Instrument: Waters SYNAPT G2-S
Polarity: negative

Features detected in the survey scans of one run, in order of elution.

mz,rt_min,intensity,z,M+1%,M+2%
895.552,8.08,2.4e2,-,-,-
263.092,8.10,8.1e2,-,-,-
723.501,8.10,6.0e2,-,-,-
305.248,8.10,5.1e2,-,-,-
795.571,8.10,4.4e2,-,-,-
891.694,8.10,3.7e2,-,-,-
863.551,8.10,3.3e2,-,-,-
1023.543,8.10,3.0e2,-,-,-
664.342,8.10,2.5e2,-,-,-
808.508,8.12,5.3e2,-,-,-
845.669,8.12,5.3e2,-,-,-
862.537,8.12,4.3e2,-,-,-
739.507,8.12,3.7e2,-,-,-
821.411,8.12,2.9e2,-,-,-
79.957,8.14,9.0e2,-,-,-
837.540,8.14,4.9e2,-,-,-
774.546,8.14,4.4e2,-,-,-
536.254,8.14,2.7e2,-,-,-
284.966,8.15,8.9e2,-,-,-
894.550,8.15,3.8e2,-,-,-
451.265,8.15,3.3e2,-,-,-
719.540,8.15,3.3e2,-,-,-
911.557,8.17,8.7e2,-,-,-
186.074,8.17,5.3e2,-,-,-
319.154,8.17,4.8e2,-,-,-
277.106,8.17,3.7e2,-,-,-
723.376,8.17,3.4e2,-,-,-
508.269,8.17,3.2e2,-,-,-
902.511,8.19,4.3e2,-,-,-
1090.512,8.19,3.9e2,-,-,-
475.142,8.20,4.2e2,-,-,-
764.539,8.20,3.9e2,-,-,-
464.277,8.20,3.8e2,-,-,-
798.656,8.20,3.5e2,-,-,-
276.172,8.20,3.3e2,-,-,-
743.605,8.20,3.1e2,-,-,-
790.496,8.20,3.0e2,-,-,-
453.283,8.20,2.9e2,-,-,-
751.538,8.22,1.2e3,-,-,-
746.558,8.22,7.3e2,-,-,-
